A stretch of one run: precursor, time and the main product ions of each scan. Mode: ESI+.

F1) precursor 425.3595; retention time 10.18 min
strong (>30%): 425.359
medium (5-30%): 107.970 155.105 182.053 190.082 259.147 359.321 381.323 385.468 394.375

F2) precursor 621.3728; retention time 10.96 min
strong (>30%): 313.178 553.385 554.388 619.363 619.427
medium (5-30%): 226.947 469.292 555.389 618.462 619.477

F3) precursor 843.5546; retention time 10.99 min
strong (>30%): 843.556
medium (5-30%): 87.044 145.089 200.121 203.129 229.142 258.165 287.689 553.386 841.576

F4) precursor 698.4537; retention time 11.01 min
strong (>30%): 200.119 215.137 226.953 628.987 679.459 698.450
medium (5-30%): 131.037 443.765 543.430 613.445

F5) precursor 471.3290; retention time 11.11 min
strong (>30%): 471.329
medium (5-30%): 129.988 178.065 197.076 201.987 213.109 287.173 387.234 427.406 469.289

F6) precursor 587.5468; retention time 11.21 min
strong (>30%): 587.545
medium (5-30%): 162.994 192.929 216.919 226.950 256.902 371.250 437.738 460.323 585.530

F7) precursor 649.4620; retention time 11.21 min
strong (>30%): 213.077 647.436 649.464
medium (5-30%): 158.966 195.068 226.948 322.098 535.335 537.332 623.409

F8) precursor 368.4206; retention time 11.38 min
strong (>30%): 368.423
medium (5-30%): 90.978 98.920 113.011 184.884 219.093 279.120 313.095 328.305 365.202

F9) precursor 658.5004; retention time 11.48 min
strong (>30%): 216.917 658.505
medium (5-30%): 148.936 171.896 226.950 283.272 291.211 403.228 467.346 656.491

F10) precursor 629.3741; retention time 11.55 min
strong (>30%): 629.375
medium (5-30%): 218.995 233.180 269.996 341.187 354.978 375.146 504.924 569.426 627.370

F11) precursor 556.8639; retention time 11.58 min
strong (>30%): 216.921 226.953 285.927 496.580
medium (5-30%): 175.037 226.993 340.912 341.037 388.866 553.863

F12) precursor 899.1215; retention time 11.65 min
strong (>30%): 85.944 87.044 171.103 200.120 215.141 229.146 258.162 261.168 345.238 430.914

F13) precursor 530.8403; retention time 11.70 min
strong (>30%): 226.951
medium (5-30%): 158.965 181.084 200.952 232.127 270.973 287.312 446.823 465.352 507.338

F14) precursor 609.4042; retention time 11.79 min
strong (>30%): 160.078 175.131 200.118 216.921 253.884 258.172 335.995 349.832 373.241 607.408

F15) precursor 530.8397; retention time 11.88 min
strong (>30%): 158.964 226.951
medium (5-30%): 90.978 134.019 160.028 300.144 305.186 329.005 331.954 483.476

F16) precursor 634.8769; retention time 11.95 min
strong (>30%): 158.964 226.952
medium (5-30%): 216.920 268.970 286.066 427.986 499.394 530.368 631.410 632.409

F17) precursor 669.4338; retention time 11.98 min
strong (>30%): 226.950 669.433
medium (5-30%): 90.977 158.965 176.068 177.042 181.122 397.224 536.958 538.345

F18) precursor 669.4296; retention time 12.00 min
strong (>30%): 226.951 669.431
medium (5-30%): 135.004 216.919 261.171 270.989 362.919 394.888 430.916 667.369

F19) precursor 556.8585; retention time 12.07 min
strong (>30%): 90.978 132.985 148.919 154.936 179.085 216.922 224.982 226.951 232.911 513.329

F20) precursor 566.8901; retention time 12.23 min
strong (>30%): 90.978 158.965 226.951
medium (5-30%): 162.051 198.954 204.056 282.280 283.280 310.312 319.056

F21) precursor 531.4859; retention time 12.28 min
strong (>30%): 531.487
medium (5-30%): 135.009 158.967 176.067 186.897 192.044 200.946 226.951 260.940 378.820

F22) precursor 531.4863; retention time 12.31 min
strong (>30%): 531.487
medium (5-30%): 84.082 90.973 120.987 158.965 169.896 193.004 226.952 420.303 509.321

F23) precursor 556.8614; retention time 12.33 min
strong (>30%): 90.974 130.158 208.236 216.924 226.952 227.947 254.248 450.967 554.349 554.382

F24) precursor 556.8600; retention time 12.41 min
strong (>30%): 90.977 91.982 106.962 158.962 216.921 226.949 254.255 278.912 387.232 554.869

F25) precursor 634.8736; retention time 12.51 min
strong (>30%): 158.963 226.951
medium (5-30%): 139.181 175.032 176.067 230.994 270.977 304.971 631.552 632.416

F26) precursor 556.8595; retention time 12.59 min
strong (>30%): 90.988 135.001 216.923 218.913 226.949 263.149 513.408 527.484 553.333 554.372

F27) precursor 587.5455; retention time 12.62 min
strong (>30%): 587.546
medium (5-30%): 90.978 130.155 158.962 176.068 200.950 226.953 584.083 585.437 585.529

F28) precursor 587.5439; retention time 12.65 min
strong (>30%): 587.544
medium (5-30%): 162.022 162.046 190.912 200.886 216.919 226.944 268.968 338.973 474.096

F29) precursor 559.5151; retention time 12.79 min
strong (>30%): 559.516
medium (5-30%): 158.964 175.040 176.065 216.921 226.957 513.357 515.326 516.324 557.500

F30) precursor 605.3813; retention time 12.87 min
strong (>30%): 537.393 603.403
medium (5-30%): 242.281 323.974 341.186 369.220 378.042 405.058 537.455 538.396

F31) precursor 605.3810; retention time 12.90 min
strong (>30%): 537.393 538.398 603.405
medium (5-30%): 200.921 462.339 469.371 539.389 544.477 601.606 603.491

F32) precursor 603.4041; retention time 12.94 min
strong (>30%): 537.394 603.410
medium (5-30%): 162.994 177.071 322.290 343.082 538.392 539.427 540.739 601.479

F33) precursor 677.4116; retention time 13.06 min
strong (>30%): 495.267 551.331 607.392 608.393 663.456
medium (5-30%): 496.273 551.402 552.332 664.462 677.411

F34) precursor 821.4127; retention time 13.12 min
strong (>30%): 685.438 686.437
medium (5-30%): 155.125 156.140 162.104 206.151 226.954 242.939 685.822 687.442

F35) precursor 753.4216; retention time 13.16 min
strong (>30%): 226.953 685.436 686.438
medium (5-30%): 158.962 216.923 362.925 379.915 415.952 480.174 484.944

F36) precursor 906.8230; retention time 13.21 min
strong (>30%): 226.951 242.282 362.924 430.913 498.902 566.884
medium (5-30%): 158.962 243.289 247.119 247.169

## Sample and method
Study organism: Homo sapiens
Instrument: maXis
Preparation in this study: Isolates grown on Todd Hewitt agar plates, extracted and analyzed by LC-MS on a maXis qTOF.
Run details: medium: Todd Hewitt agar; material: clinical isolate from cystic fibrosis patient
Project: CF Strains Todd Hewitt Agar
